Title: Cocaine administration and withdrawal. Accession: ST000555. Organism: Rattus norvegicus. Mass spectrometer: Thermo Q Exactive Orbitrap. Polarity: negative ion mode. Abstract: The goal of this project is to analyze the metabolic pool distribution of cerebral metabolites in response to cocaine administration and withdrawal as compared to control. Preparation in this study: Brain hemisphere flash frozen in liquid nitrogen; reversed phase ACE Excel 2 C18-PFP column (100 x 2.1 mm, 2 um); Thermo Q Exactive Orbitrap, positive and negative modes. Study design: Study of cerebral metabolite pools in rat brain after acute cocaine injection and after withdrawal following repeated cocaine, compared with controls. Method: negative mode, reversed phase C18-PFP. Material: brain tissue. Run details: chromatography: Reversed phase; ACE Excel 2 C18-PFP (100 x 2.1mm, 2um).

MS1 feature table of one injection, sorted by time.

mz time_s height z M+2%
433.4 310 1.7e4 1 -
801.0 310 1.3e4 1 -
445.6 310 1.3e4 - -
305.3 310 1.2e4 - -
904.3 310 1.2e4 - -
428.8 310 1.1e4 - -
540.4 310 1.1e4 - -
193.2 310 9.5e3 - -
149.2 310 9.0e3 - -
764.2 310 7.5e3 - -
469.3 310 7.5e3 - -
169.1 310 6.9e3 - -
673.7 310 6.6e3 - -
368.2 310 6.3e3 - -
555.4 310 6.2e3 - -
351.3 310 6.2e3 - -
992.2 310 5.9e3 - -
963.5 310 4.0e4 - -
309.3 310 1.3e4 - -
950.6 310 1.2e4 - -
705.2 310 9.6e3 - -
648.7 310 9.5e3 - -
984.1 310 8.9e3 - -
514.0 310 7.9e3 - -
980.1 310 7.8e3 - -
378.2 310 7.1e3 - -
507.4 310 6.4e3 - -
263.2 311 2.5e4 - -
833.9 311 1.0e4 - -
264.2 311 1.0e4 - -
113.0 311 9.9e3 - -
720.9 311 9.9e3 - -
829.5 311 7.4e3 - -
485.4 311 6.9e3 - -
543.5 311 5.6e3 - -
427.8 311 1.9e4 - -
384.3 311 1.4e4 - -
417.2 311 1.2e4 - -
768.5 311 9.0e3 - -
850.0 311 9.0e3 - -
292.4 311 8.4e3 - -
531.3 311 7.9e3 - -
895.5 311 7.4e3 - -
478.3 311 6.0e3 - -
900.5 311 6.0e3 - -
779.1 312 3.1e4 - -
864.6 312 2.4e4 - -
291.3 312 1.6e4 - -
447.4 312 1.6e4 - -
473.2 312 1.1e4 - -
357.4 312 8.4e3 - -
809.2 312 8.1e3 - -
777.4 312 8.0e3 - -
631.7 312 7.3e3 - -
324.2 312 7.0e3 - -
902.2 312 7.0e3 - -
696.6 312 6.1e3 - -
812.4 312 3.9e4 1 20
388.3 312 1.2e4 - -
370.3 312 9.2e3 - -
277.2 312 3.4e4 - -
947.7 312 3.2e4 1 -
387.1 312 1.9e4 - -
562.9 312 1.9e4 - -
939.1 312 1.8e4 1 -
865.0 312 1.7e4 - -
922.2 312 1.1e4 - -
195.2 312 1.0e4 - -
343.3 312 9.8e3 - -
882.9 312 9.6e3 - -
815.5 312 7.8e3 - -
219.2 312 7.8e3 - -
851.0 312 7.7e3 - -
890.3 312 6.8e3 - -
410.4 312 6.5e3 - -
637.1 312 6.2e3 - -
499.3 312 6.1e3 - -
395.4 312 5.9e3 - -
655.7 312 5.8e3 - -
795.1 312 5.5e3 - -
811.6 313 2.8e4 - -
461.2 313 2.7e4 - -
928.2 313 2.1e4 - -
765.3 313 1.8e4 - -
326.3 313 1.3e4 - -
198.2 313 1.2e4 - -
315.0 313 1.2e4 - -
541.5 313 1.0e4 1 -
781.2 313 1.0e4 1 -
256.3 313 9.1e3 - -
238.1 313 7.3e3 - -
905.0 313 6.8e3 - -
906.0 313 6.6e3 - -
838.7 313 6.3e3 - -
403.3 313 4.0e4 - -
854.1 313 2.2e4 - -
457.6 313 2.2e4 - -
927.8 313 2.1e4 - -
810.4 313 1.8e4 - -
847.5 313 1.0e4 - -
306.2 313 9.4e3 - -
602.4 313 9.1e3 1 -
347.5 313 8.7e3 - -
358.3 313 8.5e3 - -
665.5 313 7.8e3 - -
759.9 313 7.8e3 - -
565.4 313 7.5e3 - -
505.2 313 6.7e3 - -
451.0 314 3.8e4 1 -
663.3 314 2.8e4 - -
371.1 314 2.4e4 - -
947.3 314 2.2e4 - -
413.3 314 1.4e4 - -
303.3 314 1.2e4 - -
846.2 314 1.0e4 - -
338.2 314 8.5e3 - -
95.0 314 8.4e3 - -
356.5 314 8.2e3 - -
835.6 314 7.8e3 - -
879.2 314 7.1e3 - -
864.1 314 4.0e4 - -
893.2 314 2.3e4 - -
537.2 314 2.0e4 - -
546.8 314 1.9e4 - -
243.3 314 1.9e4 - -
440.4 314 1.6e4 - -
361.3 314 1.4e4 - -
164.1 314 1.1e4 - -
396.4 314 8.6e3 - -
177.3 314 8.3e3 - -
158.1 314 8.1e3 - -
464.4 314 7.8e3 - -
761.9 314 6.4e3 - -
877.6 314 6.0e3 - -
197.2 314 5.8e3 - -
402.4 314 5.6e3 - -
475.9 314 4.1e4 1 -
549.0 314 2.7e4 - -
497.3 314 2.5e4 - -
274.2 314 2.4e4 - -
347.3 314 2.1e4 - -
435.3 314 1.8e4 - -
560.6 314 1.7e4 - -
184.1 314 1.6e4 - -
516.4 314 1.6e4 - -
143.2 314 1.5e4 - -
953.6 314 1.2e4 - -
465.0 314 1.2e4 - -
205.2 314 1.2e4 - -
101.1 314 1.1e4 - -
687.3 314 1.1e4 - -
167.1 314 1.1e4 - -
822.7 314 1.0e4 - -
672.2 314 1.0e4 - -
938.4 314 9.8e3 - -
796.5 314 9.8e3 1 -
522.5 314 9.4e3 - -
471.2 314 9.2e3 - -
173.2 314 8.1e3 - -
581.8 314 8.1e3 - -
601.3 314 7.9e3 - -
647.7 314 7.7e3 - -
405.3 314 7.6e3 - -
480.1 314 6.3e3 - -
220.4 314 6.0e3 - -
810.9 315 3.4e4 - -
259.1 315 3.1e4 - -
780.2 315 2.7e4 - -
833.5 315 2.1e4 - -
185.1 315 1.8e4 - -
516.2 315 1.7e4 - -
506.5 315 1.6e4 - -
323.3 315 1.6e4 - -
282.3 315 1.6e4 - -
851.9 315 1.6e4 - -
431.3 315 1.5e4 - -
881.8 315 1.4e4 - -
342.2 315 1.4e4 - -
659.3 315 1.2e4 1 -
630.5 315 1.2e4 - -
410.8 315 1.2e4 - -
418.2 315 1.1e4 - -
820.3 315 1.0e4 - -
627.5 315 8.6e3 - -
523.3 315 7.4e3 - -
587.4 315 6.8e3 - -
367.3 315 6.8e3 - -
430.5 315 6.8e3 - -
153.0 315 6.2e3 - -
368.4 315 6.2e3 - -
97.1 315 5.9e3 - -
317.2 315 2.7e4 - -
293.3 315 2.6e4 - -
892.2 315 1.9e4 - -
949.1 315 1.6e4 - -
404.3 315 1.4e4 - -
564.7 315 1.4e4 - -
686.4 315 1.1e4 - -
894.2 315 1.0e4 - -
882.0 315 7.6e3 1 -
